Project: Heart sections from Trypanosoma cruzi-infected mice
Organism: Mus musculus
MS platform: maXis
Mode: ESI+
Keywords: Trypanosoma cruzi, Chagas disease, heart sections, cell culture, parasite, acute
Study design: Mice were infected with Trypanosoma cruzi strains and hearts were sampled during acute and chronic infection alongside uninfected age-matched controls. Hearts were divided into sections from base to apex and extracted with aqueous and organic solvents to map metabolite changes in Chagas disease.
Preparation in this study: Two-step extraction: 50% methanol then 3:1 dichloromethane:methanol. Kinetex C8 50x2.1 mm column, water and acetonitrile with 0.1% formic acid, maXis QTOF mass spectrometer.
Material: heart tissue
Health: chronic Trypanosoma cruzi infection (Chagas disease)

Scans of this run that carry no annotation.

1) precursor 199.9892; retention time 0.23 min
m/z (Th), int
80.051, 9.3
87.999, 8.6
88.988, 7.9
89.939, 15.7
90.949, 100.0
99.923, 9.7
103.962, 10.8
107.953, 15.5
108.958, 33.8
110.964, 7.9
113.965, 7.9
114.971, 8.8
125.964, 8.8
128.952, 21.0
131.019, 8.4
131.973, 8.4
132.961, 14.8
135.946, 24.3
140.096, 8.6
143.018, 10.6
143.981, 10.8
146.965, 33.3
149.031, 17.4
151.980, 10.6
153.957, 16.8
155.974, 12.4
170.972, 8.6
194.996, 11.0

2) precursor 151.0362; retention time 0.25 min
m/z (Th), int
82.015, 19.3
83.016, 5.3
86.994, 90.3
87.995, 6.2
96.990, 5.6
100.026, 52.6
101.027, 7.2
105.004, 83.7
106.010, 11.0
107.001, 10.7
118.036, 58.2
119.036, 4.6
123.014, 100.0
124.017, 12.8
125.010, 9.1
128.020, 26.8
146.000, 4.6
146.035, 18.3
147.034, 5.1

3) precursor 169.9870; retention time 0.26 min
m/z (Th), int
83.060, 13.2
98.984, 7.3
112.895, 8.7
134.059, 21.9
151.047, 28.8
152.076, 21.5
164.951, 11.5
169.986, 100.0

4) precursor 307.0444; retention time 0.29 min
m/z (Th), int
108.082, 3.9
130.047, 6.1
137.044, 6.4
145.061, 8.1
160.048, 7.8
166.048, 10.0
174.040, 33.7
175.006, 28.4
175.040, 13.5
175.984, 7.1
180.907, 4.4
181.998, 5.9
184.018, 6.6
185.961, 41.3
186.963, 6.8
188.915, 12.0
270.923, 6.1
280.900, 7.1
307.046, 100.0

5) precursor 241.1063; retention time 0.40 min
m/z (Th), int
81.069, 25.4
84.082, 100.0
91.053, 47.9
93.060, 52.1
95.062, 57.8
105.049, 26.8
112.054, 83.1
120.076, 25.4
128.118, 57.8
149.031, 38.0
151.031, 31.0
151.103, 74.7
152.041, 42.3
166.047, 88.8
178.994, 56.3
180.085, 24.0
183.100, 36.6
185.019, 47.9
198.069, 93.0
211.945, 36.6
215.935, 28.2
222.080, 43.7
224.095, 35.2
239.085, 24.0
241.104, 74.7

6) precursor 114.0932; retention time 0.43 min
m/z (Th), int
77.042, 3.5
79.056, 9.6
86.100, 3.5
89.955, 5.1
90.950, 3.9
94.988, 5.8
95.090, 5.5
95.994, 6.1
96.082, 13.7
100.946, 3.9
108.957, 4.9
114.094, 100.0

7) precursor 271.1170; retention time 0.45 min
m/z (Th), int
84.045, 4.7
94.042, 4.1
110.037, 11.9
119.037, 6.3
137.048, 100.0
138.050, 14.1
271.119, 11.9

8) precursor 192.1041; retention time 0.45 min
m/z (Th), int
81.072, 5.0
84.047, 6.7
106.063, 3.4
107.075, 7.4
108.082, 28.0
131.073, 4.3
131.976, 3.0
132.090, 5.8
133.069, 3.8
134.062, 4.1
149.088, 9.9
150.096, 11.7
159.074, 6.0
162.128, 3.9
163.028, 4.9
170.913, 2.5
172.078, 6.4
174.090, 15.1
174.982, 3.0
175.093, 2.8
186.011, 4.9
192.103, 100.0

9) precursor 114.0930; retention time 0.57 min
m/z (Th), int
79.058, 9.3
80.049, 7.3
82.009, 8.6
86.097, 9.3
90.949, 59.0
95.063, 7.3
100.936, 8.6
108.961, 34.1
110.066, 5.8
114.093, 100.0

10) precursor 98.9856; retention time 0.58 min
m/z (Th), int
93.508, 15.8
98.987, 100.0

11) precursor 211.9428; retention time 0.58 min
m/z (Th), int
84.961, 7.3
88.910, 8.4
96.070, 5.6
101.064, 5.6
108.917, 6.7
108.959, 23.0
113.009, 12.4
115.979, 8.4
121.970, 5.9
124.993, 9.0
126.935, 14.3
136.899, 6.2
149.962, 10.7
150.969, 10.4
156.976, 7.6
167.958, 9.8
169.907, 9.8
170.912, 5.6
174.987, 16.3
180.913, 6.7
181.078, 7.6
188.927, 100.0
202.951, 8.4
205.931, 5.6
206.928, 14.6
211.943, 44.7

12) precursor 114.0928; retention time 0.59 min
m/z (Th), int
79.056, 6.7
90.002, 5.5
90.949, 100.0
92.954, 3.0
96.084, 7.5
99.958, 4.8
100.944, 11.6
108.959, 23.2
114.093, 67.1

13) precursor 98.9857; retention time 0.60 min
m/z (Th), int
80.978, 15.4
87.007, 9.9
90.951, 17.3
96.012, 22.5
98.986, 100.0

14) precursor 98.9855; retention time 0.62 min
m/z (Th), int
87.005, 20.7
90.952, 10.6
96.010, 13.5
98.986, 100.0

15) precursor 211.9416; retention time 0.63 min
m/z (Th), int
74.955, 7.0
90.903, 5.9
90.951, 9.6
108.913, 5.4
114.972, 10.6
122.978, 8.2
124.929, 6.1
126.037, 7.7
139.029, 13.4
142.004, 7.0
147.948, 3.5
152.029, 7.5
152.985, 9.2
154.945, 6.3
166.001, 9.4
168.905, 6.3
176.027, 7.3
188.926, 100.0
189.930, 4.9
202.016, 5.9
205.926, 17.8
206.932, 26.3
208.939, 8.7
208.976, 7.0
211.939, 20.2

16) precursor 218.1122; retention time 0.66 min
m/z (Th), int
83.052, 100.0
84.056, 9.1
85.030, 28.0
88.970, 5.5
90.950, 10.4
99.046, 6.1
101.064, 5.9
107.973, 5.5
110.990, 5.5
111.047, 36.2
113.059, 14.2
116.971, 11.7
118.923, 15.7
119.976, 6.8
127.078, 12.1
128.926, 5.9
129.053, 12.1
132.953, 5.9
133.977, 10.4
137.056, 7.6
144.104, 6.4
155.072, 29.4
172.958, 12.9
173.084, 42.8
188.928, 19.9
190.966, 14.0
213.948, 7.2
218.112, 14.6

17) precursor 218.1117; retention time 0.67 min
m/z (Th), int
83.051, 100.0
84.053, 10.7
84.079, 11.2
85.029, 19.1
90.949, 18.0
100.041, 14.3
100.958, 9.8
101.060, 13.8
111.046, 66.6
112.051, 12.6
113.061, 25.9
114.064, 11.0
117.073, 9.8
122.075, 11.2
129.057, 11.8
135.925, 9.0
136.936, 13.2
137.061, 12.9
149.017, 13.5
155.072, 69.7
156.076, 10.1
171.082, 9.3
172.950, 9.3
172.964, 11.2
173.083, 81.2
173.820, 10.1
190.969, 21.1
213.948, 17.1

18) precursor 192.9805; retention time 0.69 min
m/z (Th), int
86.953, 7.6
88.965, 8.9
90.949, 17.0
100.971, 7.0
102.951, 7.6
107.963, 7.6
109.088, 13.2
116.963, 18.3
118.034, 10.0
118.923, 9.2
119.082, 9.4
123.965, 12.1
130.087, 8.6
133.963, 10.0
134.974, 9.2
135.945, 9.7
150.095, 10.8
150.967, 10.2
152.908, 8.9
155.977, 8.1
157.993, 10.0
162.910, 11.6
164.978, 7.6
165.095, 7.3
168.997, 7.3
170.915, 14.0
174.096, 8.6
188.925, 100.0

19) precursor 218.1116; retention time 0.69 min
m/z (Th), int
78.998, 11.8
81.071, 17.1
83.052, 100.0
84.052, 16.7
85.065, 13.1
89.025, 11.4
94.899, 11.4
98.989, 11.0
99.045, 20.0
101.059, 36.3
110.038, 17.1
111.045, 47.8
113.060, 41.6
117.071, 11.0
117.938, 14.7
127.075, 13.1
128.956, 15.9
129.058, 14.3
131.930, 12.7
155.071, 74.3
162.031, 12.2
167.949, 10.6
173.080, 91.0
184.932, 11.4
190.965, 51.4
195.944, 23.3
200.106, 13.1
204.992, 13.9

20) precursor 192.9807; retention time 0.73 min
m/z (Th), int
79.057, 12.7
90.948, 41.4
107.052, 10.4
108.081, 13.1
108.956, 22.3
115.955, 10.0
122.059, 12.0
123.968, 23.9
125.964, 17.1
128.016, 12.7
132.957, 11.2
134.062, 15.9
139.062, 10.8
150.094, 11.2
150.969, 24.7
154.962, 15.1
154.992, 11.2
162.900, 11.6
162.973, 16.3
164.989, 12.7
170.914, 15.5
172.955, 10.8
174.101, 13.5
179.906, 10.8
180.907, 13.9
184.007, 17.9
186.935, 18.3
188.925, 100.0

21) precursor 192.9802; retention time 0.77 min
m/z (Th), int
84.964, 15.6
89.945, 18.3
98.953, 13.7
102.016, 14.5
102.946, 12.2
106.063, 16.4
106.967, 14.5
107.959, 14.1
108.960, 34.7
116.964, 18.3
122.059, 13.7
122.976, 14.9
123.967, 45.8
132.962, 34.7
134.060, 12.6
136.924, 16.0
136.955, 19.1
139.009, 13.0
144.983, 14.1
149.088, 19.1
150.095, 38.9
152.987, 26.0
154.989, 16.0
162.974, 12.6
164.983, 55.7
169.995, 12.2
170.917, 17.9
188.926, 100.0

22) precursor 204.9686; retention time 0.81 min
m/z (Th), int
84.043, 9.3
85.030, 100.0
100.988, 9.3
108.958, 9.0
113.998, 11.3
116.986, 9.9
117.059, 9.6
119.055, 10.2
120.959, 9.9
136.934, 9.6
136.957, 8.4
146.952, 3.3
151.042, 13.1
158.971, 9.0
160.989, 7.2
173.051, 10.2
174.931, 8.1
182.901, 9.9
182.958, 7.8

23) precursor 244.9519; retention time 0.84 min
m/z (Th), int
86.099, 13.2
90.949, 31.5
118.946, 16.0
123.055, 7.8
124.091, 16.4
130.943, 16.0
136.933, 26.9
142.125, 10.5
149.013, 17.3
152.907, 13.7
152.985, 15.5
156.968, 17.8
162.969, 12.3
163.028, 32.9
164.955, 19.6
168.921, 16.0
170.916, 57.1
171.946, 15.1
172.984, 13.2
180.939, 24.7
184.943, 10.5
188.922, 100.0
190.965, 18.7
193.989, 13.7
197.913, 24.2
203.912, 11.4
204.935, 9.1
221.940, 13.2

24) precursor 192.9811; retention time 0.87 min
m/z (Th), int
82.938, 14.0
86.949, 36.7
88.972, 19.3
90.951, 46.4
94.968, 15.0
102.977, 22.7
106.983, 17.9
107.969, 24.2
108.960, 42.0
116.965, 60.9
118.947, 34.3
123.968, 66.7
124.861, 17.4
126.977, 18.4
132.956, 20.8
133.966, 19.8
134.975, 40.1
136.955, 19.3
149.088, 16.9
151.954, 16.9
154.943, 14.5
154.965, 21.7
164.986, 100.0
169.970, 23.2
170.979, 19.3
180.907, 16.4
188.926, 50.2
192.981, 34.8

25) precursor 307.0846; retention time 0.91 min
m/z (Th), int
74.953, 11.2
74.981, 12.5
76.023, 13.5
78.895, 14.2
84.044, 100.0
99.013, 13.5
106.125, 14.2
109.078, 10.9
113.037, 18.8
114.042, 12.2
124.062, 10.9
131.983, 11.9
136.062, 12.2
142.037, 16.5
150.983, 11.9
162.022, 15.2
162.878, 11.6
164.986, 11.2
177.034, 18.8
179.970, 12.9
186.042, 11.9
188.039, 12.2
188.921, 11.2
203.978, 11.2
215.050, 11.6
228.184, 11.9
257.076, 12.5
305.158, 19.1

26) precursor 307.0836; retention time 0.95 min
m/z (Th), int
76.024, 17.5
79.941, 9.7
81.034, 12.0
82.028, 13.5
83.049, 8.8
84.047, 100.0
86.995, 13.0
92.017, 13.7
96.043, 9.5
108.957, 16.7
111.012, 10.0
113.038, 9.3
116.016, 8.5
131.045, 17.7
132.049, 10.0
133.906, 8.8
164.984, 14.5
165.904, 10.0
165.953, 9.5
170.911, 10.5
176.980, 10.0
177.034, 8.8
179.045, 10.5
185.038, 27.0
188.929, 8.8
202.047, 9.7
231.038, 18.2
277.868, 10.5

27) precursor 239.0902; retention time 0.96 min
m/z (Th), int
80.935, 11.4
81.069, 13.3
84.961, 11.0
88.955, 11.8
89.941, 16.3
92.948, 12.9
104.955, 12.2
106.980, 11.0
113.963, 11.4
114.093, 17.5
121.950, 11.0
164.980, 13.7
170.908, 14.5
170.973, 12.2
172.954, 16.0
174.983, 10.3
186.934, 10.6
187.917, 21.3
188.925, 100.0
191.931, 12.2
193.931, 20.2
205.927, 21.3
207.940, 19.0
214.961, 14.5
216.037, 11.0
229.014, 11.0
236.978, 16.0
239.094, 47.5

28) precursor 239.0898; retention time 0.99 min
m/z (Th), int
90.905, 17.3
90.948, 36.4
108.960, 31.2
132.055, 16.9
132.959, 17.7
133.905, 21.6
136.905, 33.3
138.929, 16.9
142.974, 20.3
154.947, 17.3
159.006, 16.5
164.970, 14.7
164.985, 15.1
166.984, 17.3
169.988, 15.1
170.916, 64.9
186.921, 26.0
186.987, 14.7
187.920, 17.3
188.926, 100.0
190.968, 16.9
198.916, 21.2
201.976, 19.5
206.936, 72.7
207.925, 15.6
217.954, 14.7
235.000, 14.7
239.093, 51.5

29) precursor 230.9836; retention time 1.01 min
m/z (Th), int
90.949, 100.0
100.945, 38.5
100.971, 21.2
108.961, 45.1
111.989, 16.4
116.966, 65.5
117.943, 26.5
118.942, 45.6
118.981, 18.1
120.966, 20.3
123.016, 20.8
125.960, 21.2
128.951, 26.1
131.977, 19.0
132.976, 16.8
134.973, 24.3
135.948, 27.9
136.954, 34.5
146.966, 22.6
153.956, 27.4
154.965, 21.2
155.074, 16.8
161.963, 17.7
162.968, 22.6
162.990, 19.0
185.924, 20.8
188.926, 35.0
200.932, 16.8

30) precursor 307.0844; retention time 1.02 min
m/z (Th), int
76.023, 59.9
80.048, 15.1
84.046, 100.0
85.049, 16.5
97.009, 14.7
97.043, 14.7
109.056, 14.0
113.042, 14.7
116.019, 12.9
122.062, 15.4
130.051, 38.6
137.070, 21.7
139.041, 12.9
139.123, 17.7
140.021, 13.2
160.991, 14.3
162.026, 14.7
162.973, 13.6
163.070, 13.2
164.987, 24.3
168.012, 13.2
172.959, 15.1
172.990, 12.9
216.942, 14.7
248.874, 14.7
264.883, 19.5
286.890, 12.9
287.969, 16.9

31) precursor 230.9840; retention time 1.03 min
m/z (Th), int
74.951, 23.0
79.952, 11.5
83.051, 34.0
86.953, 11.5
90.950, 84.1
100.970, 56.7
106.965, 13.7
108.960, 58.5
115.983, 21.2
116.966, 24.6
118.945, 100.0
118.967, 15.9
126.972, 17.8
131.976, 38.0
134.976, 47.4
135.946, 37.7
136.956, 57.3
142.961, 14.0
144.962, 17.1
146.970, 12.2
150.969, 17.4
151.977, 11.5
153.955, 34.0
162.969, 30.2
180.984, 24.0
188.926, 11.5
190.961, 12.8
206.945, 11.5

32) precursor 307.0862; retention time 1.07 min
m/z (Th), int
76.021, 22.1
84.046, 100.0
85.042, 16.1
87.973, 14.1
88.968, 16.5
89.940, 15.7
116.965, 14.5
117.976, 12.9
123.080, 16.5
144.014, 14.5
158.969, 19.7
159.983, 16.5
160.052, 17.3
164.987, 26.9
167.957, 15.3
185.042, 34.5
191.021, 13.3
192.954, 13.7
196.097, 12.9
203.894, 18.1
203.945, 19.3
204.988, 12.9
214.991, 13.3
216.935, 16.1
216.975, 15.3
231.048, 15.3
253.820, 28.1
291.069, 14.9

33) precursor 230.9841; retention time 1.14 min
m/z (Th), int
90.951, 100.0
100.971, 42.2
104.970, 17.9
107.951, 23.9
108.961, 28.3
113.964, 51.4
114.971, 25.9
116.968, 42.6
117.946, 29.5
118.942, 37.1
118.980, 78.9
125.964, 20.3
128.952, 29.5
131.006, 17.9
131.975, 46.2
132.960, 29.1
134.973, 64.6
136.954, 34.3
136.991, 25.9
143.955, 45.4
145.966, 18.7
146.965, 28.7
153.954, 28.7
160.974, 22.7
162.975, 31.9
178.969, 16.7
190.964, 40.6
215.011, 17.5

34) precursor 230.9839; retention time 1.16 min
m/z (Th), int
74.953, 33.7
88.953, 21.8
88.967, 16.3
90.949, 100.0
100.943, 18.0
100.968, 26.9
108.960, 49.7
113.965, 36.7
114.972, 21.1
116.967, 17.3
117.936, 17.7
118.947, 40.8
118.984, 39.8
128.951, 39.5
129.992, 16.7
131.976, 46.9
134.977, 47.3
135.051, 16.0
135.952, 19.7
136.955, 77.9
144.962, 19.4
146.963, 41.5
153.960, 38.1
154.966, 14.6
155.072, 32.3
162.971, 21.1
179.973, 51.4
188.927, 31.6

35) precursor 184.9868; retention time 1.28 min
m/z (Th), int
74.957, 8.6
75.028, 12.6
81.048, 10.5
83.013, 10.8
84.963, 8.9
90.949, 66.5
91.953, 11.4
100.949, 27.1
102.958, 28.0
105.044, 12.0
108.959, 35.7
113.964, 20.9
116.974, 100.0
117.981, 34.2
118.942, 11.1
118.971, 8.9
119.939, 13.2
120.967, 12.3
124.054, 10.5
127.973, 10.5
131.977, 13.5
132.980, 25.5
136.958, 12.0
137.954, 18.5
140.063, 11.1
141.958, 14.8
156.007, 11.1
160.968, 9.8

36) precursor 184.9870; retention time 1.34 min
m/z (Th), int
88.950, 13.2
90.915, 6.0
90.949, 30.3
92.948, 7.9
92.966, 8.7
94.965, 6.2
97.968, 7.2
98.972, 7.5
102.955, 8.4
108.958, 17.8
109.958, 8.7
111.969, 7.0
113.965, 30.1
114.965, 14.7
115.958, 8.2
116.973, 100.0
117.001, 9.6
117.975, 16.3
119.975, 16.3
123.968, 12.3
124.974, 6.7
128.961, 10.8
131.976, 29.6
132.960, 13.2
134.959, 10.6
136.958, 7.9
149.009, 8.2
155.984, 7.0

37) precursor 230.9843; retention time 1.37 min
m/z (Th), int
74.954, 29.6
84.964, 11.5
88.971, 19.0
90.950, 100.0
98.971, 11.8
100.973, 67.3
107.953, 16.8
108.959, 31.2
113.965, 19.0
116.965, 57.0
117.936, 18.4
118.945, 67.9
118.979, 61.0
125.963, 19.3
127.966, 13.4
128.950, 31.5
130.968, 12.2
131.978, 28.3
132.978, 21.2
134.976, 56.4
137.959, 16.5
146.964, 16.2
153.957, 15.9
154.956, 15.6
161.959, 14.3
162.970, 32.7
179.975, 17.8
190.961, 16.5

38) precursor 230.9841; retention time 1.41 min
m/z (Th), int
84.962, 35.0
88.954, 16.4
88.969, 25.7
90.950, 91.6
95.052, 19.9
95.088, 14.2
97.967, 14.6
100.968, 26.5
106.982, 19.5
107.952, 14.6
113.965, 64.6
114.971, 22.6
116.964, 14.2
118.945, 100.0
118.984, 31.4
129.972, 15.5
131.976, 46.0
134.978, 50.0
135.957, 31.9
136.956, 87.6
136.991, 18.1
151.971, 25.2
153.961, 23.4
161.941, 19.9
162.970, 56.6
164.949, 15.5
179.976, 14.6
201.237, 17.7

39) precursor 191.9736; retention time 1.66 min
m/z (Th), int
74.954, 15.8
81.042, 13.3
82.952, 13.3
84.963, 15.4
87.962, 12.0
88.954, 13.3
88.970, 12.5
90.928, 12.0
90.951, 100.0
100.970, 34.0
102.974, 21.6
105.046, 15.4
107.960, 13.3
113.963, 12.5
116.961, 13.3
118.945, 70.9
119.004, 18.3
120.979, 12.9
123.967, 41.1
131.977, 13.7
134.975, 25.3
136.956, 17.0
144.962, 21.2
146.996, 15.4
150.977, 16.2
152.987, 21.2
154.967, 39.4
164.988, 61.8

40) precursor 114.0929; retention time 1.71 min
m/z (Th), int
81.035, 7.7
90.950, 100.0
99.926, 7.2
100.947, 7.4
114.093, 56.2

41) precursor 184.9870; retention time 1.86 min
m/z (Th), int
84.964, 23.9
85.066, 11.0
90.950, 28.4
93.956, 12.5
97.968, 19.3
99.971, 10.6
108.960, 8.7
109.958, 12.9
114.963, 23.9
116.951, 13.6
116.973, 100.0
117.982, 47.0
123.055, 11.0
126.973, 21.2
129.980, 9.1
131.971, 13.6
133.975, 14.0
136.952, 12.1
138.957, 12.9
139.979, 10.2
141.960, 15.9
146.961, 23.1
148.934, 9.5
148.960, 12.1
150.053, 10.2
155.032, 9.9
174.985, 11.0
179.920, 13.6

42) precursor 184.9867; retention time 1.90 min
m/z (Th), int
74.954, 8.8
84.947, 16.8
84.961, 11.7
90.950, 35.0
92.945, 8.0
93.040, 9.0
95.088, 9.5
95.975, 11.7
97.971, 18.7
98.968, 8.0
103.956, 8.0
108.959, 11.7
113.964, 47.2
115.936, 9.0
115.978, 14.6
116.972, 100.0
117.071, 8.0
117.981, 23.6
126.965, 8.3
128.949, 8.0
129.981, 14.4
131.976, 9.0
132.975, 20.9
134.971, 8.0
148.961, 9.0
153.020, 10.2
171.107, 11.4
177.028, 8.3

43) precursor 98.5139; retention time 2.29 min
m/z (Th), int
74.956, 10.7
87.006, 23.2
90.948, 22.1
93.011, 14.4
95.011, 20.8
96.011, 100.0

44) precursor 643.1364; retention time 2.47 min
m/z (Th), int
84.082, 25.1
86.099, 17.6
91.054, 4.0
92.048, 4.9
101.075, 4.4
104.111, 5.3
110.075, 5.3
111.078, 3.4
114.056, 4.0
120.082, 12.7
124.024, 3.5
125.002, 8.5
129.104, 6.4
136.077, 6.7
152.109, 3.4
156.079, 6.8
159.097, 3.7
181.026, 5.0
184.075, 31.1
198.043, 3.5
232.009, 3.6
296.148, 4.4
333.063, 100.0
334.065, 21.0
335.055, 4.3
337.148, 3.6
372.846, 3.7
497.292, 3.6

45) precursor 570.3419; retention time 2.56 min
m/z (Th), int
83.085, 4.0
84.046, 3.6
86.098, 42.3
87.101, 4.0
93.070, 3.6
98.987, 6.4
104.109, 36.5
107.085, 4.6
125.001, 32.1
184.075, 100.0
570.338, 10.1

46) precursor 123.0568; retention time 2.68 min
m/z (Th), int
80.052, 46.1
80.923, 4.5
96.045, 35.7
106.032, 15.5
123.056, 100.0

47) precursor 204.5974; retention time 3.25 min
m/z (Th), int
74.957, 12.2
79.054, 12.2
88.969, 25.1
90.949, 100.0
91.056, 22.1
93.074, 29.7
94.083, 13.7
100.970, 16.3
102.018, 17.1
105.078, 17.5
106.964, 16.7
119.090, 15.6
124.990, 15.6
130.976, 12.9
136.998, 14.5
138.985, 21.3
140.996, 12.9
151.987, 15.2
152.995, 12.9
160.964, 16.0
161.017, 15.2
163.008, 13.7
166.099, 16.0
169.029, 25.5
172.985, 14.1
175.011, 26.6
179.980, 13.3
191.063, 12.5

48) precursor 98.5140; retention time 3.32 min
m/z (Th), int
87.008, 70.0
88.005, 19.3
92.951, 35.3
96.010, 100.0

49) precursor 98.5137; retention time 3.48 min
m/z (Th), int
78.000, 18.3
86.007, 4.5
87.002, 6.5
90.949, 39.8
93.005, 13.4
94.010, 11.0
95.015, 14.6
96.011, 100.0
97.011, 19.1

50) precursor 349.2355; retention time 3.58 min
m/z (Th), int
85.066, 10.4
91.056, 16.9
105.046, 16.9
107.087, 14.8
109.067, 13.1
117.071, 12.1
121.102, 9.9
129.068, 18.2
131.004, 14.8
131.086, 30.3
133.104, 15.3
135.115, 12.8
141.003, 12.8
141.096, 10.2
143.009, 10.4
147.998, 16.9
151.019, 18.2
155.091, 10.7
162.971, 14.3
169.965, 11.1
171.118, 10.2
171.142, 13.1
173.994, 11.4
183.985, 14.5
206.944, 10.7
221.031, 11.4
306.938, 12.6
349.233, 100.0

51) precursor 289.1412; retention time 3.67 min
m/z (Th), int
88.970, 5.4
95.085, 4.7
146.975, 6.9
154.922, 3.7
164.985, 7.3
169.909, 4.0
170.916, 21.7
177.934, 4.3
186.930, 7.2
187.936, 4.7
188.926, 100.0
195.949, 12.4
206.936, 28.1
209.933, 4.8
211.942, 12.1
212.946, 4.8
213.957, 40.0
214.941, 24.8
215.958, 3.8
226.943, 11.7
228.947, 3.7
231.969, 10.5
237.991, 3.8
244.950, 11.6
256.007, 9.6
269.985, 3.9
271.984, 5.6
274.014, 9.7
